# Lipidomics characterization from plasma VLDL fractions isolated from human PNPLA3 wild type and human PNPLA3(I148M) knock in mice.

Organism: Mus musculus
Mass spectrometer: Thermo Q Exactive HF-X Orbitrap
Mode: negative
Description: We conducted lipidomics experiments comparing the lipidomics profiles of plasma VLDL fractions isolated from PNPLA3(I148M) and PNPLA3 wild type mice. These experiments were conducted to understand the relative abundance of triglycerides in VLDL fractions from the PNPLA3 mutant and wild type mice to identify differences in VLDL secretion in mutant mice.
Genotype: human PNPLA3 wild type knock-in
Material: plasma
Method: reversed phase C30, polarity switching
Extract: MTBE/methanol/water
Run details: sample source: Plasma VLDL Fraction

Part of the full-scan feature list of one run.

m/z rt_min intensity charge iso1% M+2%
485.9581 14.54 7.4e4 - - -
830.5198 14.55 2.4e5 - - -
555.4989 14.55 1.9e5 - - -
357.1530 14.55 1.0e5 - - -
483.9618 14.55 7.7e4 - - -
221.1542 14.55 7.7e4 - - -
709.6479 14.57 1.6e5 - - -
472.9109 14.57 1.5e5 - - -
566.8925 14.57 1.3e5 - - -
901.5918 14.57 1.0e5 - - -
771.5763 14.58 2.1e5 - - -
1034.5555 14.58 1.7e5 - - -
863.5668 14.58 1.6e5 - - -
772.9596 14.58 1.3e5 - - -
508.8690 14.58 1.1e5 - - -
1028.5384 14.58 1.1e5 - - -
526.8166 14.58 1.1e5 - - -
249.2142 14.58 9.5e4 - - -
509.4945 14.58 7.4e4 - - -
770.9616 14.60 2.4e5 - - -
834.5295 14.60 2.2e5 - - -
331.1130 14.60 8.2e4 - - -
244.1068 14.60 8.0e4 - - -
369.1032 14.61 2.2e5 - - -
500.4397 14.61 7.6e4 - - -
344.0910 14.62 1.1e5 - - -
495.4793 14.62 9.2e4 - - -
485.4209 14.62 8.2e4 - - -
236.9296 14.64 1.0e5 - - -
485.1619 14.64 8.4e4 - - -
343.1741 14.64 8.1e4 - - -
576.8824 14.65 1.0e5 - - -
315.1034 14.65 7.9e4 - - -
606.8494 14.67 2.5e5 - - -
582.9093 14.67 1.1e5 - - -
249.9637 14.68 1.2e5 - - -
658.8201 14.68 8.7e4 - - -
327.0929 14.68 7.9e4 - - -
862.5981 14.70 2.3e5 1 48 -
792.5565 14.70 1.2e5 - - -
232.9320 14.70 8.3e4 - - -
853.6455 14.71 9.1e4 - - -
288.9365 14.71 7.3e4 - - -
248.9386 14.74 2.4e5 - - -
399.1504 14.74 8.9e4 - - -
357.0776 14.74 7.9e4 - - -
312.9114 14.77 1.2e5 - - -
815.6306 14.77 9.8e4 - - -
892.6097 14.79 2.7e5 1 55 -
562.8749 14.79 9.2e4 - - -
358.0861 14.79 8.0e4 - - -
350.8676 14.79 7.8e4 - - -
249.9639 14.80 2.0e5 - - -
248.9452 14.82 2.8e5 - - -
840.6146 14.82 2.0e5 1 55 -
624.8596 14.82 1.4e5 - - -
810.5280 14.83 1.3e5 - - -
400.1089 14.83 7.4e4 - - -
762.5674 14.85 1.1e5 - - -
280.0900 14.85 1.1e5 - - -
315.0820 14.85 8.1e4 - - -
315.1035 14.85 7.2e4 - - -
868.6092 14.86 1.6e5 1 68 -
750.5460 14.86 1.4e5 1 68 -
789.6158 14.86 1.2e5 - - -
913.5840 14.86 1.2e5 1 56 -
249.1181 14.86 9.4e4 - - -
792.5783 14.86 8.2e4 - - -
719.5884 14.86 7.7e4 - - -
249.2141 14.86 7.6e4 - - -
278.1110 14.86 7.3e4 - - -
243.0604 14.88 1.1e5 - - -
236.9298 14.89 1.4e5 - - -
866.6280 14.89 1.2e5 - - -
552.9429 14.89 1.2e5 - - -
514.8945 14.91 8.2e4 - - -
292.0903 14.91 7.9e4 - - -
249.0059 14.92 3.3e5 - - -
230.0414 14.92 9.0e4 - - -
800.5618 14.94 1.6e5 1 48 -
511.4740 14.94 1.1e5 - - -
480.9604 14.94 8.0e4 - - -
788.5828 14.95 1.1e5 - - -
556.8715 14.95 8.8e4 - - -
540.9240 14.95 8.8e4 - - -
486.9527 14.95 8.5e4 - - -
248.9494 14.97 2.7e5 - - -
249.9638 14.97 1.9e5 - - -
555.4985 14.97 9.0e4 - - -
484.4461 14.97 7.8e4 - - -
385.1347 14.97 7.1e4 - - -
224.9749 14.98 1.4e5 - - -
642.8078 14.98 9.1e4 - - -
586.8381 14.98 8.2e4 - - -
576.8829 14.98 8.2e4 - - -
214.1524 14.98 7.6e4 - - -
794.6337 14.98 7.4e4 - - -
214.1578 14.98 7.1e4 - - -
294.9823 15.01 3.2e5 - - -
842.5336 15.01 1.6e5 1 64 -
992.5841 15.01 1.5e5 - - -
841.6471 15.01 9.9e4 1 84 -
777.6360 15.01 7.2e4 - - -
342.0534 15.03 1.2e5 - - -
864.6144 15.04 3.2e5 1 51 -
249.9636 15.07 1.4e5 - - -
616.8710 15.08 7.9e4 - - -
839.6017 15.10 9.8e4 - - -
372.1269 15.10 7.9e4 - - -
249.9639 15.12 1.6e5 - - -
325.1846 15.12 1.2e5 - - -
514.8939 15.12 8.1e4 - - -
362.9416 15.13 8.4e4 - - -
752.5618 15.13 7.3e4 - - -
838.5987 15.15 1.9e5 - - -
834.6042 15.15 1.3e5 - - -
262.9896 15.15 7.8e4 - - -
248.9437 15.16 2.6e5 - - -
346.9975 15.16 8.9e4 - - -
582.8823 15.19 7.2e4 - - -
259.9360 15.21 8.2e4 - - -
403.0934 15.21 7.5e4 - - -
768.5569 15.23 2.7e5 1 48 -
816.6132 15.25 8.9e4 - - -
731.6234 15.25 8.4e4 - - -
700.5310 15.26 1.5e5 - - -
353.9548 15.26 8.3e4 - - -
339.9046 15.28 1.1e5 - - -
232.9316 15.29 2.8e5 - - -
844.5501 15.29 1.6e5 - - -
236.9299 15.29 1.4e5 - - -
285.9093 15.29 1.2e5 - - -
317.9655 15.29 1.1e5 - - -
229.9375 15.29 1.1e5 - - -
350.8678 15.29 9.7e4 - - -
247.9836 15.29 9.0e4 - - -
571.8929 15.29 7.9e4 - - -
235.9192 15.29 7.8e4 - - -
248.9495 15.31 2.3e5 - - -
248.8274 15.31 9.8e4 - - -
248.9448 15.32 3.0e5 - - -
245.9890 15.32 8.7e4 - - -
866.6293 15.32 7.8e4 - - -
249.9638 15.34 1.9e5 - - -
224.9738 15.34 1.1e5 - - -
586.8378 15.37 8.3e4 - - -
231.1102 15.37 8.0e4 - - -
278.1111 15.40 8.8e4 - - -
329.1587 15.40 7.4e4 - - -
616.8706 15.41 8.0e4 - - -
576.8831 15.41 7.7e4 - - -
485.1620 15.41 7.1e4 - - -
249.9637 15.43 1.5e5 - - -
818.5340 15.43 1.3e5 - - -
428.1017 15.45 7.3e4 - - -
248.7306 15.46 1.5e5 - - -
882.6250 15.48 3.3e5 1 51 -
780.5564 15.48 8.9e4 - - -
756.9461 15.48 7.7e4 - - -
248.9405 15.49 2.9e5 - - -
301.1154 15.49 8.2e4 - - -
262.9896 15.49 8.1e4 - - -
249.0234 15.50 1.3e5 - - -
702.5454 15.50 8.7e4 - - -
249.1197 15.50 7.9e4 - - -
844.9496 15.50 7.1e4 - - -
313.0466 15.54 8.9e4 - - -
403.0935 15.54 8.4e4 - - -
249.9639 15.55 1.7e5 - - -
224.9737 15.57 1.3e5 - - -
259.9361 15.58 9.3e4 - - -
897.6335 15.60 1.1e5 1 72 -
840.9472 15.60 8.3e4 - - -
573.8924 15.63 7.4e4 - - -
608.8466 15.64 2.0e5 - - -
906.6254 15.64 1.9e5 1 56 -
341.1084 15.64 8.7e4 - - -
762.6022 15.64 7.7e4 - - -
844.9494 15.64 7.7e4 - - -
384.9486 15.64 7.4e4 - - -
247.9835 15.64 7.3e4 - - -
249.0020 15.66 2.2e5 - - -
874.5812 15.66 8.7e4 - - -
471.1476 15.66 7.4e4 - - -
386.1301 15.67 1.1e5 - - -
816.6148 15.69 3.1e5 - - -
248.8268 15.69 7.2e4 - - -
820.5493 15.72 1.2e5 - - -
540.9239 15.72 9.1e4 - - -
385.1347 15.72 8.8e4 - - -
455.1519 15.73 1.8e5 - - -
808.5997 15.73 1.6e5 - - -
640.8106 15.73 1.1e5 - - -
372.1263 15.73 7.9e4 - - -
685.5905 15.75 1.6e5 - - -
793.6307 15.75 1.6e5 1 50 -
817.6182 15.75 1.3e5 - - -
514.9216 15.75 9.6e4 - - -
458.8950 15.75 9.2e4 - - -
590.8984 15.75 8.5e4 - - -
